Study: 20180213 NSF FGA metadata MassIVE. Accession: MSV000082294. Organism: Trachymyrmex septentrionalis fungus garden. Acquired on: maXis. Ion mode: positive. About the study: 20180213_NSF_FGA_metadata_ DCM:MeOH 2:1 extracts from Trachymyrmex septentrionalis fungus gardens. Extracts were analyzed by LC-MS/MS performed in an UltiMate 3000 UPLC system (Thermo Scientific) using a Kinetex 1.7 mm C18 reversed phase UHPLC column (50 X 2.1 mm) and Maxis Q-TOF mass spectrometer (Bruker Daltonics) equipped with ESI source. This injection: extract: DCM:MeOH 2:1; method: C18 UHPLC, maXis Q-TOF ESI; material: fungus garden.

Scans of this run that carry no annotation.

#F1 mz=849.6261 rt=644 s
# mass|relative abundance
137.128|0.151
148.931|0.110
187.100|0.100
255.059|0.120
288.149|0.113
410.172|0.103
567.254|0.117
628.782|0.159
760.020|0.125
767.564|0.105
778.455|0.102
781.465|0.141
787.439|0.128
849.634|1.000

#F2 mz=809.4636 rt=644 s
# mass|relative abundance
109.086|0.568
158.962|0.678
181.129|0.465
195.000|0.665
237.247|0.503
245.194|0.542
268.143|0.594
460.019|0.458
592.984|0.465
622.403|0.445
747.485|0.465
772.405|0.510
805.610|0.535
807.544|1.000

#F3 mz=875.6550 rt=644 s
# mass|relative abundance
250.968|0.063
264.045|0.070
273.057|0.054
326.284|0.063
435.149|0.060
438.008|0.058
514.984|0.066
589.411|0.054
689.468|0.052
705.764|0.074
709.423|0.054
809.481|0.064
873.056|0.082
875.652|1.000

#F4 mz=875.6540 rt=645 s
# mass|relative abundance
197.115|0.021
308.280|0.019
356.085|0.019
362.124|0.021
429.276|0.019
736.479|0.021
747.465|0.022
773.442|0.025
803.862|0.024
809.478|0.027
809.551|0.020
872.098|0.025
873.087|0.038
875.655|1.000

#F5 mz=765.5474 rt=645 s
# mass|relative abundance
164.007|0.332
198.968|0.206
625.513|0.253
650.485|0.202
723.522|0.260
733.513|0.230
735.521|0.270
762.430|0.307
762.508|0.727
762.581|0.660
763.515|0.431
763.579|0.282
763.631|0.355
765.548|1.000

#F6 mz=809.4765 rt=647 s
# mass|relative abundance
149.145|0.303
167.973|0.369
193.135|0.252
209.008|0.293
341.255|0.284
805.510|0.385
805.649|1.000
806.579|0.423
806.629|0.580
807.104|0.262
807.454|0.281
807.619|0.981
807.693|0.887
807.756|0.454

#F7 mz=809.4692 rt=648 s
# mass|relative abundance
109.102|0.117
110.106|0.124
194.997|0.110
224.999|0.122
247.017|0.136
381.349|0.130
705.550|0.110
749.696|0.131
805.616|0.479
805.641|0.585
806.620|1.000
806.718|0.152
807.602|0.227
807.660|0.253

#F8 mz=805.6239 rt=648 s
# mass|relative abundance
167.973|1.000
217.195|0.458
222.196|0.518
258.965|0.578
364.232|0.476
379.307|0.614
467.106|0.470
563.525|0.446
705.491|0.542
705.816|0.602
721.048|0.488
740.517|0.470
802.266|0.825
802.889|0.855

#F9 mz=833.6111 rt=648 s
# mass|relative abundance
239.090|0.571
267.094|0.487
281.051|0.234
285.086|0.323
355.055|0.259
355.085|0.520
415.016|0.246
684.462|0.232
685.441|0.267
762.506|0.269
763.455|0.271
788.522|0.226
831.601|0.863
831.649|1.000

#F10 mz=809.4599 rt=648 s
# mass|relative abundance
119.958|0.209
195.004|0.201
304.191|0.220
305.075|0.335
325.270|0.281
519.291|0.271
531.044|0.236
748.485|0.308
769.617|0.233
805.619|0.488
806.621|1.000
806.810|0.204
807.629|0.426
807.694|0.204

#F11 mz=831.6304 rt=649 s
# mass|relative abundance
175.072|0.042
221.085|0.046
257.105|0.047
267.086|0.094
281.053|0.062
285.094|0.134
355.063|0.056
683.415|0.056
684.444|0.042
762.505|0.110
763.522|0.038
773.587|0.061
787.505|0.052
831.632|1.000

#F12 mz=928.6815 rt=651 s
# mass|relative abundance
206.196|0.643
275.066|0.411
288.156|0.435
362.138|0.518
549.478|0.405
584.384|0.470
668.098|0.631
754.474|0.488
763.079|0.405
830.608|0.476
868.607|0.435
925.662|0.399
926.620|1.000
926.670|0.714

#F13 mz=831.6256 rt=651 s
# mass|relative abundance
221.081|0.468
285.096|0.571
285.160|0.377
308.990|0.458
355.074|0.593
357.077|0.490
683.432|0.436
695.030|0.374
701.254|0.374
762.517|1.000
763.492|0.465
763.523|0.826
763.568|0.371
767.474|0.374

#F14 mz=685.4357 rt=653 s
# mass|relative abundance
95.090|0.133
115.957|0.151
279.083|0.119
309.009|0.128
309.095|0.124
323.133|0.234
411.359|0.139
505.322|0.212
540.516|0.130
563.479|0.124
596.410|0.118
683.434|0.185
683.577|0.147
685.430|1.000

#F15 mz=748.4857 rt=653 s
# mass|relative abundance
109.101|0.260
195.010|0.470
198.976|0.241
427.226|0.299
449.210|0.200
450.203|0.188
465.218|0.179
589.531|0.196
603.535|0.354
604.535|0.227
745.488|0.231
745.533|0.340
746.471|0.467
748.481|1.000

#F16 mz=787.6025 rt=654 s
# mass|relative abundance
167.988|0.065
295.088|0.063
370.224|0.056
441.209|0.071
463.185|0.067
510.192|0.059
545.487|0.074
720.445|0.312
784.509|0.058
784.598|0.069
785.092|0.060
785.162|0.062
785.437|0.070
787.598|1.000

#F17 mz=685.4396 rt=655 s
# mass|relative abundance
115.084|0.137
147.068|0.181
149.048|0.159
200.957|0.172
209.027|0.119
257.217|0.148
343.018|0.132
358.951|0.119
404.131|0.119
483.050|0.123
563.527|0.164
585.474|0.191
682.614|0.185
685.440|1.000

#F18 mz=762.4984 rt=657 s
# mass|relative abundance
120.928|0.157
120.971|0.151
167.979|0.424
185.990|0.242
195.008|0.263
198.980|0.165
301.217|0.198
427.208|0.196
441.206|0.220
441.242|0.151
506.253|0.321
694.435|0.169
758.855|0.201
762.504|1.000

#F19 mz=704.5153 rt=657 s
# mass|relative abundance
102.056|0.296
117.963|0.303
190.116|0.495
225.962|0.325
251.230|0.300
449.201|0.386
561.456|0.350
561.494|0.733
561.553|0.300
562.987|0.318
563.497|1.000
607.393|0.458
671.515|0.296
700.677|0.339

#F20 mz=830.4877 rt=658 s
# mass|relative abundance
147.090|0.648
198.971|0.472
265.066|0.710
283.063|0.489
286.107|0.415
373.189|0.585
514.677|0.426
701.329|0.506
705.486|0.432
762.470|0.653
762.508|1.000
763.482|0.756
764.481|0.608
775.455|0.580

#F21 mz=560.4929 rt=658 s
# mass|relative abundance
274.093|0.983
296.279|0.456
301.208|0.474
322.120|0.491
322.318|1.000
330.839|0.579
345.215|0.702
379.008|0.535
515.341|0.509
538.911|0.781
539.456|0.614
557.329|0.764
558.514|0.974
558.596|0.728

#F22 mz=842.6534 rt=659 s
# mass|relative abundance
116.976|0.137
243.062|0.143
349.205|0.159
477.325|0.200
563.519|0.139
603.501|0.188
622.031|0.161
712.492|0.150
725.156|0.157
728.528|0.137
730.553|0.193
774.478|0.159
840.627|0.421
842.650|1.000

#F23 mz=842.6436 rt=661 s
# mass|relative abundance
107.097|0.079
120.968|0.088
303.075|0.078
449.214|0.093
483.159|0.071
704.997|0.072
712.513|0.088
730.497|0.082
730.542|0.135
777.530|0.080
799.402|0.085
840.621|0.132
840.887|0.093
842.645|1.000

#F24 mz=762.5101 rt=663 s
# mass|relative abundance
167.979|0.741
185.985|0.418
198.974|1.000
216.986|0.319
219.178|0.287
226.948|0.303
301.217|0.313
528.398|0.278
603.543|0.594
625.470|0.291
701.556|0.294
719.490|0.281
727.968|0.297
760.478|0.367

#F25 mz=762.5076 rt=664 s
# mass|relative abundance
120.967|0.119
164.012|0.267
167.983|0.345
185.990|0.184
195.015|0.124
198.976|0.156
373.197|0.123
441.238|0.224
442.267|0.165
470.269|0.131
625.515|0.165
650.448|0.136
758.525|0.120
762.500|1.000

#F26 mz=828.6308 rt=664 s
# mass|relative abundance
165.091|0.165
194.129|0.216
267.124|0.246
267.158|0.153
268.154|0.153
378.293|0.214
391.279|0.508
392.300|0.350
500.887|0.258
650.020|0.165
720.408|0.157
762.486|0.335
762.519|0.464
828.637|1.000

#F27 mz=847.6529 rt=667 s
# mass|relative abundance
207.126|0.411
281.120|0.443
351.227|0.493
604.445|0.475
734.507|0.575
735.524|0.447
762.459|0.457
787.575|0.475
815.495|0.415
843.584|0.457
843.681|0.917
844.074|0.461
844.632|1.000
844.689|0.443

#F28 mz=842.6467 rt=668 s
# mass|relative abundance
167.989|0.042
265.930|0.047
296.081|0.048
337.096|0.051
561.314|0.036
683.416|0.038
727.409|0.044
730.538|0.075
735.439|0.040
788.505|0.038
822.878|0.040
840.558|0.040
840.648|0.151
842.650|1.000

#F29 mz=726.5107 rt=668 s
# mass|relative abundance
120.969|0.432
145.993|0.201
164.010|1.000
194.994|0.238
280.301|0.208
561.488|0.214
563.492|0.278
564.500|0.342
583.444|0.217
585.518|0.212
683.449|0.259
684.454|0.212
685.420|0.205
686.436|0.212

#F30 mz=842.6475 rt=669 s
# mass|relative abundance
294.710|0.336
343.229|0.340
392.378|0.336
522.145|0.303
535.195|0.353
577.512|0.303
619.417|0.291
730.496|0.598
731.488|0.295
838.535|0.544
840.597|0.809
840.654|1.000
840.725|0.365
840.856|0.436

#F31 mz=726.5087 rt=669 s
# mass|relative abundance
120.968|0.240
164.010|1.000
164.041|0.203
207.964|0.140
241.074|0.193
563.495|0.320
583.497|0.148
585.501|0.203
683.463|0.218
684.498|0.134
685.421|0.135
685.491|0.182
723.526|0.125
724.814|0.194

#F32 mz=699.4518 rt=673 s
# mass|relative abundance
120.970|0.238
153.121|0.124
164.008|0.908
535.466|0.797
536.489|0.358
557.418|0.167
557.460|0.266
558.460|0.189
561.490|0.137
655.444|0.253
656.399|0.155
697.344|0.125
697.394|0.128
699.445|1.000

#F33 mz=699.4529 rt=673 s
# mass|relative abundance
120.967|0.800
121.948|0.239
137.060|0.225
164.003|0.836
237.221|0.227
399.195|0.279
401.236|0.220
535.476|1.000
557.448|0.722
558.446|0.327
655.414|0.222
655.450|0.308
656.436|0.225
697.446|0.327

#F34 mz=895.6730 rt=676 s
# mass|relative abundance
198.975|0.903
217.100|0.769
237.052|0.687
237.139|0.694
237.220|0.619
258.892|0.783
273.104|0.522
293.045|0.597
345.070|0.694
762.487|0.627
762.538|1.000
853.595|0.657
893.651|0.754
893.929|0.687

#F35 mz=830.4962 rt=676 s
# mass|relative abundance
167.973|0.136
212.030|0.162
230.057|0.128
281.063|0.126
285.200|0.125
336.035|0.152
496.345|0.179
705.525|0.125
746.458|0.162
762.499|1.000
764.523|0.313
765.433|0.126
766.541|0.131
828.573|0.125

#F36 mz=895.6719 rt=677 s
# mass|relative abundance
115.117|0.105
216.105|0.087
306.870|0.090
320.130|0.095
321.042|0.086
367.246|0.083
442.239|0.083
687.723|0.088
762.531|0.117
808.516|0.095
890.304|0.105
891.587|0.094
893.343|0.084
895.669|1.000

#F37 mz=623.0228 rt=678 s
# mass|relative abundance
329.966|0.295
331.948|0.323
391.008|0.270
393.953|0.346
413.968|0.361
455.956|0.302
455.990|0.370
475.983|0.416
477.993|0.414
539.946|0.549
540.003|1.000
558.011|0.512
558.056|0.281
621.415|0.244

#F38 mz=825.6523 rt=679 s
# mass|relative abundance
167.981|0.130
283.289|0.211
463.307|0.143
533.386|0.123
578.940|0.120
640.406|0.129
760.422|0.129
762.516|0.255
821.892|0.151
822.288|0.120
822.861|0.246
823.036|0.159
823.574|0.305
825.644|1.000

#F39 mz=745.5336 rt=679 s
# mass|relative abundance
95.085|0.254
120.964|0.251
124.090|0.158
135.120|0.166
194.999|1.000
195.025|0.332
427.228|0.185
449.182|0.305
549.450|0.184
549.676|0.177
600.495|0.235
603.544|0.254
743.521|0.442
745.534|0.278

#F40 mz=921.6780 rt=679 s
# mass|relative abundance
189.011|1.000
250.908|0.608
294.197|0.477
323.213|0.495
327.006|0.692
349.235|0.598
358.097|0.692
506.238|0.477
689.406|0.570
722.449|0.523
763.492|0.794
788.455|0.533
858.030|0.486
906.611|0.608

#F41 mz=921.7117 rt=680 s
# mass|relative abundance
222.982|1.000
226.960|0.638
298.870|0.886
310.289|0.590
464.996|0.600
506.234|0.581
562.969|0.581
621.192|0.552
622.048|0.686
647.003|0.867
720.437|0.552
726.487|0.590
853.320|0.657
918.309|0.610

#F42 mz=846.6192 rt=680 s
# mass|relative abundance
173.091|0.634
177.117|1.000
209.089|0.527
254.121|0.657
309.307|0.931
337.972|0.519
604.539|0.702
605.525|0.534
630.550|0.603
671.391|0.542
746.622|0.611
779.442|0.664
795.565|0.626
799.518|0.649

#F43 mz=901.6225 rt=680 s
# mass|relative abundance
231.197|0.757
327.149|0.469
330.899|0.609
343.990|0.774
535.487|0.487
762.459|0.487
763.475|0.887
764.606|0.652
765.364|0.652
766.524|0.469
856.907|0.592
880.304|0.722
897.624|0.800
898.902|1.000

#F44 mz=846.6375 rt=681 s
# mass|relative abundance
219.079|0.086
265.918|0.079
323.005|0.083
355.097|0.125
357.210|0.089
423.016|0.076
690.994|0.085
734.541|0.098
777.465|0.088
790.731|0.077
843.508|0.074
844.160|0.078
845.010|0.130
846.648|1.000

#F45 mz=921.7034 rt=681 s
# mass|relative abundance
158.959|0.074
170.081|0.076
198.984|0.087
309.277|0.072
310.266|0.187
347.104|0.067
418.248|0.070
485.265|0.074
513.194|0.064
736.927|0.068
754.518|0.070
913.562|0.081
919.318|0.092
921.705|1.000

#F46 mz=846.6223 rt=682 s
# mass|relative abundance
136.892|0.097
173.077|0.083
235.092|0.086
283.252|0.078
309.270|0.076
310.268|0.096
355.979|0.089
566.995|0.086
602.418|0.089
713.457|0.089
734.520|0.270
762.472|0.124
782.503|0.089
846.619|1.000

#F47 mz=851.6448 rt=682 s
# mass|relative abundance
175.125|0.917
176.022|0.861
309.268|0.741
478.100|0.741
498.175|0.962
584.503|1.000
648.901|0.694
668.385|0.639
735.481|0.713
746.501|0.639
765.453|0.991
847.641|0.731
847.683|0.981
848.583|0.796

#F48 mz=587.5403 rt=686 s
# mass|relative abundance
149.155|0.628
194.110|0.867
203.022|0.933
218.993|0.857
277.220|0.628
305.093|1.000
335.161|0.695
357.097|0.533
383.048|0.752
384.944|0.733
453.929|0.648
473.199|0.552
545.195|0.648
584.270|0.743

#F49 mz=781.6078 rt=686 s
# mass|relative abundance
119.084|0.134
135.002|0.137
213.021|0.114
217.117|0.121
250.064|0.149
256.949|0.140
258.964|0.172
363.142|0.125
466.991|0.134
612.569|0.116
714.497|0.141
778.505|0.135
779.482|0.293
781.616|1.000

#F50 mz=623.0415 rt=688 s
# mass|relative abundance
162.992|0.149
250.917|0.149
382.974|0.156
393.966|0.256
406.012|0.151
415.981|0.208
475.996|0.259
477.988|0.555
540.001|1.000
540.087|0.171
558.019|0.367
620.400|0.154
621.432|0.218
623.033|0.935

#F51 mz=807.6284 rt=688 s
# mass|relative abundance
198.992|0.069
400.981|0.057
426.288|0.061
532.492|0.057
564.947|0.059
593.387|0.054
736.464|0.054
739.468|0.058
748.513|0.119
803.628|0.072
803.864|0.055
805.319|0.054
805.605|0.063
807.630|1.000

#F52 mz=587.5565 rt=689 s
# mass|relative abundance
107.046|0.008
193.072|0.005
203.080|0.007
209.128|0.007
239.168|0.005
328.226|0.006
483.971|0.007
583.429|0.006
584.319|0.006
585.328|0.007
585.430|0.005
585.562|0.011
585.609|0.005
587.553|1.000

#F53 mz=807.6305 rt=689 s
# mass|relative abundance
95.091|0.652
176.951|0.835
238.068|0.722
256.020|0.530
275.110|0.678
377.166|0.556
388.343|0.739
469.254|0.878
569.960|1.000
587.496|0.600
723.831|0.652
737.418|0.974
775.713|0.530
781.822|0.869

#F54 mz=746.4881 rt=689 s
# mass|relative abundance
101.069|0.133
195.002|1.000
225.228|0.128
233.218|0.153
287.156|0.171
291.023|0.144
396.262|0.134
492.248|0.185
549.485|0.182
601.535|0.144
603.531|0.180
604.520|0.134
743.478|0.235
743.605|0.125

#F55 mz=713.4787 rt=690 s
# mass|relative abundance
120.970|0.460
127.167|0.475
149.138|0.609
164.021|0.480
165.010|0.456
176.978|0.490
223.081|0.584
253.243|0.441
323.042|0.520
550.484|0.451
551.511|0.559
552.473|0.475
574.455|1.000
643.513|0.505

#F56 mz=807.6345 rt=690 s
# mass|relative abundance
96.045|0.071
137.137|0.067
167.978|0.065
198.970|0.155
215.188|0.056
265.036|0.068
416.229|0.059
422.392|0.054
538.497|0.054
563.440|0.060
718.331|0.058
724.490|0.062
735.517|0.075
807.625|1.000

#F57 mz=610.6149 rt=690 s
# mass|relative abundance
163.077|0.222
196.008|0.143
281.296|0.538
282.225|0.141
282.285|1.000
282.343|0.182
299.307|0.196
309.341|0.406
310.313|0.277
312.324|0.162
328.346|0.151
490.135|0.249
565.566|0.174
607.357|0.184

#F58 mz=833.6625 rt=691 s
# mass|relative abundance
167.979|0.048
198.941|0.045
198.988|0.045
423.124|0.045
508.194|0.047
552.017|0.054
717.304|0.046
762.499|0.070
763.476|0.082
763.527|0.071
765.539|0.060
766.463|0.067
793.477|0.047
833.651|1.000

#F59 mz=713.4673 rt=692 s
# mass|relative abundance
111.121|0.051
120.973|0.045
137.066|0.044
161.120|0.040
164.006|0.046
195.006|0.073
213.172|0.037
225.098|0.065
415.210|0.051
551.513|0.065
573.478|0.041
694.514|0.038
711.446|0.039
713.465|1.000

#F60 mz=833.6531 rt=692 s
# mass|relative abundance
117.961|0.036
121.086|0.038
167.988|0.033
198.981|0.032
287.189|0.031
429.236|0.034
762.513|0.139
762.577|0.034
763.466|0.031
763.528|0.054
764.510|0.038
764.547|0.041
765.503|0.045
833.650|1.000
